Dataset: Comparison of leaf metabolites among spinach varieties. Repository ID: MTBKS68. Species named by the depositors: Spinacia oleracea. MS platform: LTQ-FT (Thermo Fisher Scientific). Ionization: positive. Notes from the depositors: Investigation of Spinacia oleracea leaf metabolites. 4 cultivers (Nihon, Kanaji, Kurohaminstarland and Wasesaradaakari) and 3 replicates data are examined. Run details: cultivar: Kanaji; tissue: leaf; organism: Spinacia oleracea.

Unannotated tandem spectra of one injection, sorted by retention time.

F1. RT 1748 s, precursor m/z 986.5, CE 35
453.1 100
969.7 72
679.5 65
760.9 57
452.3 50
958.2 47
580.1 43
923.2 39
547.3 36
498.7 33
853.4 27
824.1 23
787.5 22
951.6 19
830.4 13

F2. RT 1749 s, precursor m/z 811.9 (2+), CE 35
737.3 100
680.9 58
736.7 42
789.0 35
680.2 35
737.9 28
1166.5 18
723.5 17
794.1 15
667.0 15
1165.5 13
1223.6 11
1222.7 9
1164.5 9
722.8 7
1066.7 7
666.2 7
1067.5 6
1065.5 5
1167.6 5
728.2 4
802.8 4
996.5 4
794.9 3
994.6 3
995.4 3
308.1 3
1221.6 3

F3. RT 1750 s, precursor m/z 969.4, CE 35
940.8 100
741.6 66
685.4 36
485.8 26
333.1 23
775.3 19
937.2 17
447.9 16
865.2 15

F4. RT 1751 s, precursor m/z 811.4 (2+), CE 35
736.7 100
680.2 40
737.4 32
788.6 18
1165.5 16
680.9 13
666.2 11
1164.6 9
1222.6 9
722.8 8
793.9 7
723.5 6
1065.6 6
1066.5 5
793.2 5
727.9 5
1166.5 4
666.9 3
1221.7 3
801.8 3
995.6 3
728.7 3
308.2 3

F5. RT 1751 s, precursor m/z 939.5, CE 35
911.4 100
745.3 92
823.0 75
769.5 61
668.4 40
762.5 38
908.5 28
906.8 25
791.5 23
350.1 21
433.3 21
837.8 11

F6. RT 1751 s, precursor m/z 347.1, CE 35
332.1 100
333.2 2

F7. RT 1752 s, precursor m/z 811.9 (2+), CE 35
737.4 100
681.0 45
736.6 35
680.2 29
788.8 21
723.3 17
1166.5 16
666.9 14
1165.6 11
794.1 10
666.1 7
1223.5 6
1164.8 6
728.6 6
1066.5 5
1067.4 5
308.1 4
1065.4 3
1167.5 3
723.9 3
795.0 3
1221.5 3
1222.6 3
995.4 2
789.8 2
996.4 2
672.4 2
994.4 2

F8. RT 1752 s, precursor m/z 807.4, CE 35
769.9 100
666.2 79
541.6 70
645.2 63
631.1 59
760.8 56
635.0 40
674.5 38
391.6 37
477.3 28
589.1 26
716.2 21
413.4 21
605.3 20
578.2 20
789.4 20
583.2 19
748.3 17
524.3 12
427.6 8
624.7 5

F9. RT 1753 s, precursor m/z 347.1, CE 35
332.1 100
333.1 3

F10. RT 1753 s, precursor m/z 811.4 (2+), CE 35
736.7 100
680.5 42
679.8 26
737.4 21
788.2 18
1165.5 17
722.7 15
793.5 13
1164.5 13
666.1 12
1222.6 7
1065.4 6
789.0 6
727.9 5
1066.4 5
1221.5 5
1166.5 4
723.5 4
667.0 4
308.2 3
994.4 3
801.7 3
995.4 3
1067.5 2

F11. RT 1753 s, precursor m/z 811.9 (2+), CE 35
737.4 100
680.9 46
736.6 31
680.1 23
788.8 19
1166.5 16
723.2 15
794.0 14
1165.5 10
666.8 10
1223.6 7
666.1 7
1067.5 6
789.5 6
1164.5 5
1066.4 4
728.2 4
729.0 4
1167.7 3
1065.4 3
995.4 3
996.4 3
1222.5 3
1221.6 3
802.6 3
667.5 3
724.1 2
308.2 2

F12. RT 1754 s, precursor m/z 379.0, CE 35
311.0 100
310.0 40

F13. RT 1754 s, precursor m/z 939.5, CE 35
903.9 100
908.9 48
817.3 36
895.9 28
489.3 27
318.9 24
879.3 24
747.3 19
851.5 19
799.9 18
894.8 14
656.0 10
366.1 8
357.4 7

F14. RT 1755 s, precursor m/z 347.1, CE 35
332.0 100
333.1 3

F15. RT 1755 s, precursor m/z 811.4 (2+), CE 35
736.9 100
680.2 40
788.5 17
680.9 16
1165.6 15
666.2 10
793.6 9
722.8 9
1164.6 8
1066.4 8
1222.6 7
1166.6 5
995.4 4
1221.7 3
728.0 3
1065.3 3
308.2 3
666.8 2
723.5 2
794.4 2
802.0 2
1223.5 2
738.0 2
994.4 2

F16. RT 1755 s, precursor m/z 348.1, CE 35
333.1 100
332.1 12

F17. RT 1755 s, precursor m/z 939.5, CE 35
925.9 100
911.8 67
859.6 66
499.0 33
793.5 30
857.6 22
890.3 19
515.4 19
921.0 16
660.6 13
324.0 12
474.9 12

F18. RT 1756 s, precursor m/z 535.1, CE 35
359.1 100

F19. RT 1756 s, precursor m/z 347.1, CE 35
332.0 100
333.2 2

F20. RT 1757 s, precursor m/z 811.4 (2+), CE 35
736.9 100
680.2 48
722.9 14
681.0 14
1165.5 13
788.3 12
666.2 9
793.8 8
728.1 8
1164.5 7
1222.6 6
788.9 6
737.9 5
1166.5 5
1065.4 5
666.9 5
1066.5 4
802.0 4
995.6 3
308.2 3
1221.8 3
1223.7 2

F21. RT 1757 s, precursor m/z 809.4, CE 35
780.4 100
781.4 81
791.3 61
760.6 52
680.4 35
773.3 31
790.2 22
681.4 19
697.6 17
792.5 16
678.9 14
553.5 12
436.1 12
775.4 12
698.2 12
761.3 12
583.4 11
735.4 11
509.4 10
747.4 10
787.1 9
372.5 9
503.1 8
663.5 8
379.1 8
253.0 8
765.3 7
771.8 7

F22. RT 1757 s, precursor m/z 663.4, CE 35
631.1 100
607.2 86
643.0 74
550.9 66
630.3 48
475.0 46
493.3 43
590.4 40
625.3 40
573.2 40
469.5 34
364.8 32
640.2 31
433.5 29
603.2 26
508.5 26
654.9 23
588.5 22
613.5 21
454.1 21
627.4 18
601.3 17
398.3 16
505.2 16
554.4 16
447.6 13
268.4 11
407.4 11

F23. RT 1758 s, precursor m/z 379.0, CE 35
310.9 100
310.0 31

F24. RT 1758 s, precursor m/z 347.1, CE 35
332.0 100
333.1 3

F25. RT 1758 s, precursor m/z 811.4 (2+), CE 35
737.0 100
680.6 48
736.4 34
680.0 25
1165.5 19
788.2 19
666.2 17
722.7 13
1164.5 10
788.9 9
1222.6 9
793.6 8
1066.4 7
728.0 7
1166.6 6
723.3 6
1065.4 5
1221.4 5
995.5 4
802.0 4
667.0 4
737.9 3
308.3 3
994.5 3
456.2 2
728.9 2
780.5 2

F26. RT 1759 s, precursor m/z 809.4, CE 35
780.5 100
791.4 74
781.4 66
680.4 38
603.1 29
697.4 28
493.3 26
790.5 25
764.3 21
773.8 21
614.4 21
396.1 21
792.4 19
729.7 18
597.2 17
776.2 16
772.6 15
758.1 14
481.4 13
628.4 12
647.5 11
760.3 11
620.4 11
681.4 9
567.3 9
698.8 9
760.9 8
662.6 8

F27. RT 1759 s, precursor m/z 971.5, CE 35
754.2 100
910.3 77
899.0 76
888.1 63
894.5 48
593.7 45
627.5 43
369.3 38
543.2 32
323.3 20
387.4 9

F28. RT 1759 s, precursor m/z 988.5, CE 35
857.6 100
746.1 92
644.4 45
773.0 31
651.2 30
604.3 29
606.4 28
973.0 20
831.4 19
826.5 13

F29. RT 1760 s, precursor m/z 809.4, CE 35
780.4 100
791.3 67
781.4 57
697.6 39
776.2 38
735.8 31
680.2 30
681.4 30
792.6 26
535.4 25
760.5 24
627.0 20
789.9 18
640.4 16
630.4 16
396.3 15
750.9 14
378.8 13
627.9 12
713.9 12
764.0 10
436.3 9
720.2 8
581.3 8
437.0 8
387.6 8
663.6 7
777.0 7

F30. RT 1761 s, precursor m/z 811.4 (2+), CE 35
736.9 100
680.4 53
788.4 19
1165.5 15
666.2 13
722.7 10
793.5 8
1222.5 7
728.0 7
1164.5 7
1066.5 6
666.8 5
723.5 5
1166.5 4
1065.4 3
737.9 3
1221.6 3
994.5 3
801.8 3
456.2 2
794.5 2
1223.5 2

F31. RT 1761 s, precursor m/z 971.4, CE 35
926.4 100
954.3 39
368.8 29
743.5 23
953.5 16
647.0 13
894.8 12

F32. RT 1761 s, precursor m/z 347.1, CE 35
332.1 100

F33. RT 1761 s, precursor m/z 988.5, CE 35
733.0 100
703.2 73
808.6 68
826.2 52
841.8 51
812.1 33
872.4 30
507.1 26

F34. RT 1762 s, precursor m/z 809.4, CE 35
780.4 100
791.2 51
792.5 41
760.4 40
790.4 34
680.3 29
765.7 26
781.3 25
749.2 20
697.6 20
774.1 18
479.1 18
791.8 16
735.5 16
777.5 12
628.2 11
537.7 10
368.5 10
747.5 10
775.4 10
597.2 9
487.4 9
721.6 9
583.5 9
742.5 9
637.4 8
698.5 8
663.4 8

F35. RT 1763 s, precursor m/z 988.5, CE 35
826.2 100
679.5 55
437.2 39
891.9 38
455.2 31
827.9 29
923.2 26
808.3 23
427.3 23
381.5 19
715.3 11
970.4 7

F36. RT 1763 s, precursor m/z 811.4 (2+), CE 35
736.8 100
680.2 60
737.4 28
722.9 20
1165.5 19
681.0 18
666.6 14
788.3 13
788.9 11
1164.5 9
1066.4 9
1222.6 9
665.9 8
794.1 7
728.5 6
1166.6 6
793.3 6
1065.4 5
1221.6 5
995.4 4
802.0 4
994.4 3
1223.6 3
456.2 3
308.2 3
1067.5 3
727.6 2
714.0 2

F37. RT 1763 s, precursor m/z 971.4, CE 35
928.3 100
950.4 83
884.3 59
885.6 33
953.0 19
909.5 18

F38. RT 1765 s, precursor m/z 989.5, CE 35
858.2 100
827.6 87
810.9 78
953.6 35

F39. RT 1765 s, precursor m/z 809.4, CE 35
780.4 100
781.5 38
680.6 30
791.2 27
790.5 20
663.6 15
549.7 15
552.3 13
697.3 13
775.3 12
685.1 11
727.5 10
715.6 9
396.2 9
761.3 8
765.4 7
763.4 7
379.3 7
679.9 7
764.4 6
756.0 6
627.4 6
357.3 6
442.2 6
381.2 6
576.6 5
750.8 5
736.0 5

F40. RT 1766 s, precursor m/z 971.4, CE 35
726.3 100
935.2 76
317.4 65
952.5 43
665.4 39
826.2 31
926.2 20
629.1 13
949.1 10

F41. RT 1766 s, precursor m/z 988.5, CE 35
826.5 100
791.3 36
970.4 29
944.5 19
409.4 9
499.2 6

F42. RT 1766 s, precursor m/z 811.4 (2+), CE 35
736.7 100
680.2 57
737.4 27
788.4 21
1165.5 20
666.2 16
722.8 16
681.0 14
793.6 11
1222.6 10
1164.5 9
1066.4 7
728.1 6
1166.5 5
1065.5 5
667.0 5
789.1 4
1221.6 4
995.5 4
723.6 4
994.4 3
308.2 3
794.4 2
538.3 2
1223.7 2
801.8 2
456.2 2
780.1 2

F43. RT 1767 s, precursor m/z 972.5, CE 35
788.5 100
730.0 47
692.4 28
936.1 27
667.2 25
745.5 19
940.6 15
517.5 8

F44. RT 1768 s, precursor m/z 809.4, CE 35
780.3 100
791.2 50
781.4 29
680.1 19
681.4 16
742.5 14
678.7 9
790.2 8
596.6 8
598.4 8
697.2 7
774.4 7
787.3 7
775.6 6
603.9 5
379.1 5
721.4 5
728.3 5
664.4 5
629.3 4
455.4 4
768.4 4
662.3 4
485.3 4
592.4 4
758.4 3
464.2 3
421.5 3

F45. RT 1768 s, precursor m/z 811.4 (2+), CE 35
736.7 100
680.2 54
737.5 31
788.6 24
666.2 19
1165.5 18
681.0 16
723.0 16
793.9 10
1164.5 9
1066.5 7
728.1 7
1222.5 7
1166.5 5
1065.6 5
1221.6 4
793.2 4
666.9 4
995.5 3
994.7 3
439.1 3
671.6 3
1223.6 2
794.7 2

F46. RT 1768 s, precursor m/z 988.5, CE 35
936.6 100
343.3 9
826.4 5
437.4 4
409.3 3

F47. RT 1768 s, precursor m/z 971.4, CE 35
806.3 100
710.1 52

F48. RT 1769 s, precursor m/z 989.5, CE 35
810.6 100
650.8 91
862.6 61
859.8 41
438.4 37
816.5 27
971.5 25
664.3 14
412.0 13

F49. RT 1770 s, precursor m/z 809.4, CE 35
780.5 100
781.4 51
791.5 35
792.4 34
681.3 25
680.4 24
790.6 24
679.2 22
619.8 21
697.2 16
765.5 13
659.4 13
735.0 11
742.4 11
735.8 11
618.7 10
451.1 10
747.0 10
763.2 9
481.5 9
726.4 9
379.2 8
369.2 7
647.3 7
644.9 7
705.5 7
583.4 7
478.3 6

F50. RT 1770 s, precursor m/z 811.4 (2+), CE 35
736.7 100
680.2 55
737.5 29
788.5 25
666.3 20
1165.5 17
680.9 16
723.1 13
793.5 11
1164.5 10
727.8 9
1222.5 8
1166.6 8
1066.4 8
794.5 5
1221.6 4
728.7 4
995.5 4
722.5 3
308.2 3
789.6 3
764.1 3
456.2 2
438.9 2
671.6 2
787.8 2
1223.5 2
1065.4 2

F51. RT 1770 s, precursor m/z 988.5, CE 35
970.3 100
677.3 85
525.2 80
793.5 78
808.9 66
721.5 43
847.2 39
411.1 28
826.7 19
